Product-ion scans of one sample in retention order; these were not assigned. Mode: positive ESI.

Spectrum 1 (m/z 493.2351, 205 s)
- 161.055 (166)
- 173.055 (55)
- 193.081 (123)
- 205.081 (313)
- 217.081 (111)
- 237.107 (79)
- 249.107 (1000)
- 261.107 (982)
- 279.117 (81)
- 281.133 (87)
- 293.133 (341)
- 323.144 (59)
- 325.159 (186)
- 337.159 (470)
- 431.199 (311)

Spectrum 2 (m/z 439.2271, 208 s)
- 91.928 (97)
- 119.840 (65)
- 137.969 (76)
- 139.073 (814)
- 151.073 (1000)
- 153.089 (841)
- 163.073 (102)
- 165.089 (792)
- 177.089 (122)
- 181.084 (313)
- 192.947 (63)
- 195.099 (771)
- 203.021 (62)
- 206.761 (63)
- 207.099 (343)
- 209.115 (81)
- 225.110 (82)
- 280.342 (74)
- 287.126 (65)
- 301.138 (84)
- 345.165 (413)
- 354.893 (65)
- 363.178 (67)
- 377.191 (107)
- 378.409 (70)
- 388.926 (69)
- 413.964 (69)
- 433.845 (69)

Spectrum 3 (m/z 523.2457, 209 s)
- 205.081 (230)
- 217.081 (159)
- 237.107 (163)
- 249.107 (1000)
- 261.107 (714)
- 293.133 (153)
- 399.173 (101)
- 431.199 (447)
- 475.225 (116)

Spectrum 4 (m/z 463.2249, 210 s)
- 161.055 (73)
- 249.107 (126)
- 293.133 (172)
- 325.160 (192)
- 337.160 (1000)

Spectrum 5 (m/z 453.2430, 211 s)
- 151.073 (133)
- 153.089 (44)
- 163.073 (60)
- 165.089 (192)
- 177.089 (673)
- 195.099 (240)
- 207.099 (1000)
- 283.151 (262)

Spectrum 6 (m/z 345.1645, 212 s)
- 151.073 (88)
- 153.088 (912)
- 163.073 (61)
- 165.089 (789)
- 177.089 (322)
- 181.083 (405)
- 183.099 (50)
- 193.083 (112)
- 195.099 (1000)
- 207.099 (126)

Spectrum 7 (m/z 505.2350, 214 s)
- 203.065 (227)
- 247.092 (205)
- 249.107 (137)
- 279.117 (1000)
- 291.118 (151)
- 293.133 (107)
- 325.159 (121)
- 337.160 (151)

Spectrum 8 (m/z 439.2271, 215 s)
- 127.073 (263)
- 139.073 (1000)
- 151.073 (857)
- 153.088 (424)
- 163.073 (256)
- 165.089 (360)
- 181.083 (335)
- 183.099 (87)
- 189.999 (66)
- 195.099 (311)
- 207.099 (307)
- 213.110 (71)
- 223.095 (72)
- 223.867 (70)
- 239.125 (117)
- 291.050 (71)
- 301.138 (68)
- 302.702 (69)
- 304.160 (67)
- 307.175 (75)
- 313.137 (98)
- 314.776 (67)
- 345.165 (87)
- 381.277 (84)
- 390.379 (78)
- 427.076 (70)
- 429.284 (76)
- 430.895 (74)

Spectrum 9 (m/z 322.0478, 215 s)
- 278.022 (187)
- 308.032 (1000)
- 322.048 (869)

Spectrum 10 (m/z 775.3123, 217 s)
- 101.049 (1000)
- 131.062 (206)
- 133.065 (149)
- 141.044 (318)
- 157.099 (139)
- 161.060 (185)
- 161.071 (72)
- 161.086 (207)
- 171.057 (140)
- 179.083 (184)
- 189.079 (64)
- 189.081 (486)
- 197.081 (256)
- 213.079 (353)
- 233.120 (210)
- 261.115 (492)
- 281.128 (169)
- 299.138 (176)
- 301.096 (162)
- 319.107 (186)
- 337.131 (67)
- 355.142 (344)
- 357.157 (133)
- 379.142 (141)
- 421.165 (132)
- 479.184 (164)
- 497.195 (413)
- 515.205 (65)

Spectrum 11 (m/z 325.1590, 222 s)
- 185.055 (81)
- 217.081 (210)
- 249.107 (220)
- 261.107 (113)
- 293.133 (1000)
- 325.160 (297)

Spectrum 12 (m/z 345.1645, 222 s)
- 153.089 (1000)
- 165.089 (839)
- 177.089 (229)
- 181.083 (400)
- 183.099 (44)
- 193.084 (126)
- 195.099 (914)
- 207.099 (128)
- 345.165 (71)

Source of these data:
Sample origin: Methylobacter tundripaludum
Instrument: Q-Exactive
Preparation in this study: Q-Exactive LC-MS/MS with collision energy 15 or stepped; HPLC fractions of extract re-analysed.
Genotype: wild type
Treatment: 15N-labelled nitrogen source
Dataset: Methylobacter Natural Product Discovery
Repository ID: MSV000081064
